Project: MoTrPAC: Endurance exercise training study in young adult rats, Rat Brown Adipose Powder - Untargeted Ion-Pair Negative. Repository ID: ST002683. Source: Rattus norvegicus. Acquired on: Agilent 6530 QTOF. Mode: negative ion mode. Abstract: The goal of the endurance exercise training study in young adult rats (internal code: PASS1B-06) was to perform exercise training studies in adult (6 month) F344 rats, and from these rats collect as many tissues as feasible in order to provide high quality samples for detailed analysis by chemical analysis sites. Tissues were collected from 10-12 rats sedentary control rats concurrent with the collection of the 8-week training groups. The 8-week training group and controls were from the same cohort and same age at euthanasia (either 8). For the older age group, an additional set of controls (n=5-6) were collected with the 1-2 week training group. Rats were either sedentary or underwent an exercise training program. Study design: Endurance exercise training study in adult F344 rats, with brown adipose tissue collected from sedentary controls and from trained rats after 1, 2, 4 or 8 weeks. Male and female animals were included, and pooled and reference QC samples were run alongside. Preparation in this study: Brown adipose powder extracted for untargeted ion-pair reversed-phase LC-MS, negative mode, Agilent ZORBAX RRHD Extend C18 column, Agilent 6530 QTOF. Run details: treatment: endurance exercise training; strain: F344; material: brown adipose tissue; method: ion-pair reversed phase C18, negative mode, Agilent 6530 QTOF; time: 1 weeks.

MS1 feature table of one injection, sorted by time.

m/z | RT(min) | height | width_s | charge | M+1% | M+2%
211.001 | 8.45 | 5.9e3 | 12 | - | - | -
671.135 | 8.45 | 5.4e3 | 4 | - | - | -
669.120 | 8.45 | 3.5e3 | 5 | - | - | -
273.997 | 8.45 | 3.4e3 | 5 | - | - | -
321.049 | 8.47 | 4.3e3 | 6 | - | - | -
1027.175 | 8.50 | 9.2e3 | 5 | 1 | 39 | -
1029.190 | 8.50 | 9.2e3 | 4 | 1 | 35 | -
668.112 | 8.50 | 6.4e3 | 4 | - | - | -
450.041 | 8.50 | 4.6e3 | 14 | - | - | -
464.975 | 8.50 | 2.6e3 | 13 | - | - | -
606.086 | 8.50 | 2.4e3 | 11 | - | - | -
504.045 | 8.52 | 9.3e3 | 11 | - | - | -
361.074 | 8.52 | 8.5e3 | 7 | - | - | -
507.020 | 8.52 | 4.9e3 | 13 | - | - | -
707.135 | 8.52 | 4.6e3 | 8 | - | - | -
360.073 | 8.52 | 2.5e3 | 7 | - | - | -
1054.198 | 8.52 | 2.4e3 | 6 | - | - | -
59.959 | 8.54 | 1.2e4 | 5 | - | - | -
1062.667 | 8.54 | 1.0e4 | 8 | 1 | 17 | -
1055.201 | 8.54 | 9.9e3 | 7 | - | - | -
59.880 | 8.54 | 5.8e3 | 5 | - | - | -
96.970 | 8.54 | 5.3e3 | 10 | - | - | -
59.907 | 8.54 | 5.2e3 | 4 | - | - | -
60.116 | 8.54 | 4.8e3 | 5 | - | - | -
124.244 | 8.54 | 4.8e3 | 5 | - | - | -
61.062 | 8.54 | 4.7e3 | 5 | - | - | -
60.037 | 8.54 | 4.4e3 | 5 | - | - | -
79.267 | 8.54 | 4.0e3 | 4 | - | - | -
61.696 | 8.54 | 4.0e3 | 6 | - | - | -
885.626 | 8.54 | 3.9e3 | 8 | 2 | 86 | -
59.853 | 8.54 | 3.8e3 | 5 | - | - | -
89.743 | 8.54 | 3.5e3 | 4 | - | - | -
100.742 | 8.54 | 3.5e3 | 4 | - | - | -
61.220 | 8.54 | 3.2e3 | 5 | - | - | -
100.808 | 8.54 | 3.0e3 | 4 | - | - | -
61.776 | 8.54 | 2.8e3 | 6 | - | - | -
61.537 | 8.54 | 2.7e3 | 6 | - | - | -
62.226 | 8.54 | 2.7e3 | 6 | - | - | -
61.009 | 8.54 | 2.6e3 | 5 | - | - | -
79.385 | 8.54 | 2.5e3 | 4 | - | - | -
89.650 | 8.54 | 2.5e3 | 5 | - | - | -
102.172 | 8.54 | 2.4e3 | 5 | - | - | -
124.456 | 8.54 | 2.4e3 | 4 | - | - | -
100.679 | 8.54 | 2.3e3 | 4 | - | - | -
102.106 | 8.54 | 2.3e3 | 4 | - | - | -
62.385 | 8.54 | 2.2e3 | 5 | - | - | -
461.997 | 8.55 | 6.0e3 | 12 | 1 | 25 | 42
300.106 | 8.55 | 5.5e3 | 7 | - | - | -
1059.157 | 8.55 | 5.4e3 | 8 | 2 | 96 | -
1096.102 | 8.55 | 4.9e3 | 9 | 1 | 57 | 54
59.802 | 8.55 | 4.4e3 | 5 | - | - | -
61.168 | 8.55 | 3.9e3 | 5 | - | - | -
80.564 | 8.55 | 3.8e3 | 5 | - | - | -
61.115 | 8.55 | 3.8e3 | 5 | - | - | -
60.064 | 8.55 | 3.6e3 | 4 | - | - | -
62.333 | 8.55 | 3.2e3 | 6 | - | - | -
80.624 | 8.55 | 3.1e3 | 6 | - | - | -
80.506 | 8.55 | 3.1e3 | 6 | - | - | -
670.092 | 8.55 | 3.0e3 | 11 | - | - | -
89.836 | 8.55 | 3.0e3 | 4 | - | - | -
445.029 | 8.55 | 2.9e3 | 10 | - | - | -
319.036 | 8.55 | 2.6e3 | 9 | - | - | -
102.237 | 8.55 | 2.5e3 | 5 | - | - | -
61.855 | 8.55 | 2.4e3 | 6 | - | - | -
91.887 | 8.55 | 2.4e3 | 6 | - | - | -
62.281 | 8.55 | 2.3e3 | 5 | - | - | -
91.793 | 8.55 | 2.2e3 | 6 | - | - | -
91.699 | 8.55 | 2.2e3 | 6 | - | - | -
666.109 | 8.55 | 2.2e3 | 6 | - | - | -
318.029 | 8.57 | 1.2e4 | 7 | - | - | -
793.045 | 8.57 | 8.9e3 | 8 | - | - | -
78.960 | 8.57 | 8.7e3 | 9 | - | - | -
368.038 | 8.57 | 7.5e3 | 12 | 1 | 15 | -
791.088 | 8.57 | 7.3e3 | 10 | 1 | 33 | -
443.986 | 8.57 | 5.1e3 | 8 | - | - | -
1070.150 | 8.57 | 4.6e3 | 8 | 2 | 99 | -
888.633 | 8.57 | 4.2e3 | 8 | 2 | 69 | -
63.454 | 8.57 | 4.1e3 | 6 | - | - | -
1140.108 | 8.57 | 3.7e3 | 8 | 1 | 55 | 27
61.616 | 8.57 | 3.7e3 | 6 | - | - | -
899.624 | 8.57 | 3.5e3 | 10 | 2 | 65 | -
63.293 | 8.57 | 2.3e3 | 6 | - | - | -
466.011 | 8.57 | 2.2e3 | 10 | - | - | -
325.108 | 8.59 | 9.0e3 | 6 | 1 | 15 | -
303.081 | 8.59 | 8.9e3 | 8 | - | - | -
1073.157 | 8.59 | 4.3e3 | 10 | 2 | 79 | -
1081.139 | 8.59 | 3.6e3 | 9 | 1 | 51 | -
896.618 | 8.59 | 3.1e3 | 8 | 2 | 84 | -
1160.140 | 8.59 | 2.8e3 | 10 | 1 | 46 | -
794.060 | 8.60 | 8.7e3 | 11 | 1 | 31 | -
722.195 | 8.60 | 7.3e3 | 5 | - | - | -
510.061 | 8.60 | 6.9e3 | 13 | 1 | 20 | -
513.036 | 8.60 | 5.7e3 | 14 | - | - | -
813.074 | 8.60 | 4.9e3 | 14 | 1 | 38 | -
731.077 | 8.60 | 4.5e3 | 11 | 1 | 28 | -
737.083 | 8.60 | 4.3e3 | 11 | 1 | 29 | -
1163.104 | 8.60 | 4.2e3 | 7 | 1 | 62 | -
1100.116 | 8.60 | 3.4e3 | 11 | 1 | 53 | -
815.028 | 8.60 | 3.1e3 | 11 | - | - | -
375.131 | 8.60 | 2.9e3 | 5 | - | - | -
453.017 | 8.60 | 2.8e3 | 12 | - | - | -
778.092 | 8.60 | 2.2e3 | 13 | - | - | -
438.127 | 8.62 | 9.5e3 | 6 | 1 | 22 | -
509.994 | 8.62 | 5.0e3 | 15 | - | - | -
1169.123 | 8.62 | 4.6e3 | 7 | 1 | 46 | -
709.118 | 8.62 | 4.2e3 | 14 | - | - | -
529.003 | 8.62 | 3.0e3 | 17 | - | - | -
255.089 | 8.62 | 2.9e3 | 4 | - | - | -
516.011 | 8.64 | 9.7e3 | 16 | - | - | -
546.065 | 8.64 | 4.6e3 | 5 | 1 | 31 | -
885.056 | 8.64 | 4.3e3 | 8 | 1 | 29 | -
526.028 | 8.64 | 3.9e3 | 13 | - | - | -
816.045 | 8.64 | 3.5e3 | 11 | - | - | -
879.040 | 8.64 | 2.7e3 | 12 | 1 | 50 | -
532.044 | 8.64 | 2.5e3 | 10 | - | - | -
1011.310 | 8.64 | 2.5e3 | 11 | - | - | -
394.090 | 8.65 | 9.3e3 | 5 | - | - | -
411.041 | 8.65 | 2.9e3 | 5 | 1 | 25 | -
420.145 | 8.65 | 2.2e3 | 10 | - | - | -
594.972 | 8.67 | 2.6e3 | 13 | - | - | -
855.226 | 8.69 | 9.5e3 | 7 | 1 | 31 | 11
970.033 | 8.70 | 2.2e3 | 11 | - | - | -
600.988 | 8.72 | 4.1e3 | 21 | - | - | -
447.002 | 8.72 | 3.5e3 | 7 | - | - | -
299.006 | 8.74 | 3.2e3 | 23 | - | - | -
685.966 | 8.74 | 2.4e3 | 23 | 1 | 23 | -
869.213 | 8.75 | 3.3e3 | 7 | 1 | 47 | -
381.009 | 8.75 | 2.5e3 | 23 | - | - | -
130.944 | 8.77 | 3.5e3 | 27 | - | - | -
219.977 | 8.77 | 3.3e3 | 21 | - | - | -
330.060 | 8.80 | 2.7e3 | 7 | - | - | -
143.991 | 8.84 | 3.0e3 | 24 | - | - | -
217.003 | 8.85 | 5.4e3 | 25 | - | - | -
222.952 | 8.85 | 2.2e3 | 20 | - | - | -
383.984 | 8.89 | 2.5e3 | 18 | - | - | -
444.122 | 8.90 | 6.3e3 | 7 | 1 | 24 | -
59.014 | 8.92 | 3.4e3 | 62 | - | - | -
161.914 | 8.94 | 4.1e3 | 21 | - | - | -
326.194 | 8.94 | 2.7e3 | 18 | - | - | -
225.927 | 8.95 | 3.6e3 | 20 | - | - | -
141.016 | 8.95 | 2.7e3 | 27 | - | - | -
124.984 | 8.97 | 3.3e3 | 25 | - | - | -
328.046 | 8.99 | 1.0e4 | 6 | 1 | 15 | -
413.022 | 8.99 | 2.3e3 | 4 | - | - | -
582.191 | 9.00 | 9.2e3 | 6 | 1 | 31 | 13
280.159 | 9.00 | 2.9e3 | 20 | - | - | -
940.198 | 9.04 | 5.9e3 | 5 | 1 | 31 | -
305.069 | 9.05 | 4.0e3 | 6 | 2 | 35 | -
928.214 | 9.05 | 3.0e3 | 6 | 2 | 67 | -
917.220 | 9.05 | 2.6e3 | 4 | 2 | 93 | -
1090.753 | 9.05 | 2.5e3 | 6 | 2 | 119 | -
731.102 | 9.05 | 2.4e3 | 10 | - | - | -
844.357 | 9.07 | 3.0e3 | 8 | 1 | 46 | 22
607.107 | 9.07 | 2.2e3 | 6 | - | - | -
667.064 | 9.09 | 6.7e3 | 9 | 1 | 31 | 53
740.085 | 9.09 | 2.4e3 | 10 | 1 | 47 | 23
671.077 | 9.10 | 2.8e3 | 10 | - | - | -
1166.274 | 9.12 | 1.1e4 | 5 | 1 | 48 | 35
395.088 | 9.12 | 7.2e3 | 6 | - | - | -
980.189 | 9.12 | 6.1e3 | 10 | 1 | 45 | -
1194.785 | 9.12 | 3.7e3 | 4 | 2 | 104 | -
1007.239 | 9.12 | 3.3e3 | 5 | 1 | 50 | 37
683.110 | 9.12 | 2.4e3 | 5 | - | - | -
1188.257 | 9.14 | 6.5e3 | 5 | 1 | 47 | 34
734.068 | 9.14 | 2.4e3 | 11 | 1 | 45 | -
146.966 | 9.15 | 9.9e3 | 4 | - | - | -
576.105 | 9.15 | 7.4e3 | 6 | 1 | 27 | 18
214.988 | 9.15 | 2.8e3 | 4 | - | - | -
1097.254 | 9.15 | 2.7e3 | 4 | - | - | -
223.979 | 9.15 | 2.5e3 | 7 | - | - | -
625.160 | 9.15 | 2.3e3 | 5 | - | - | -
117.019 | 9.17 | 1.0e4 | 6 | - | - | -
1051.944 | 9.17 | 4.9e3 | 4 | - | - | -
272.994 | 9.17 | 2.7e3 | 4 | - | - | -
201.997 | 9.17 | 2.3e3 | 4 | - | - | -
338.066 | 9.19 | 7.5e3 | 5 | 1 | 20 | -
350.037 | 9.20 | 6.4e3 | 4 | - | - | -
938.176 | 9.20 | 2.5e3 | 6 | - | - | -
218.968 | 9.20 | 2.4e3 | 4 | - | - | -
979.161 | 9.22 | 3.7e3 | 9 | - | - | -
730.076 | 9.22 | 3.1e3 | 7 | - | - | -
1149.211 | 9.22 | 2.9e3 | 5 | - | - | -
1171.181 | 9.24 | 1.2e4 | 5 | 1 | 18 | -
1065.665 | 9.24 | 1.0e4 | 6 | 1 | 15 | -
403.054 | 9.24 | 9.7e3 | 7 | - | - | -
960.147 | 9.24 | 9.3e3 | 6 | 1 | 20 | -
1036.161 | 9.24 | 8.6e3 | 6 | 1 | 35 | 11
564.063 | 9.24 | 6.2e3 | 7 | - | - | -
923.101 | 9.24 | 5.7e3 | 6 | 1 | 21 | -
120.981 | 9.24 | 5.1e3 | 7 | - | - | -
1182.175 | 9.24 | 4.8e3 | 7 | 1 | 32 | -
341.084 | 9.24 | 4.5e3 | 6 | - | - | -
304.062 | 9.24 | 4.0e3 | 8 | - | - | -
1045.172 | 9.24 | 3.6e3 | 6 | 2 | 85 | -
308.003 | 9.24 | 2.9e3 | 8 | - | - | -
354.061 | 9.24 | 2.7e3 | 7 | - | - | -
1150.692 | 9.24 | 2.7e3 | 5 | - | - | -
1195.201 | 9.24 | 2.4e3 | 4 | - | - | -
939.652 | 9.24 | 2.4e3 | 5 | - | - | -
1043.693 | 9.24 | 2.3e3 | 7 | 2 | 91 | -
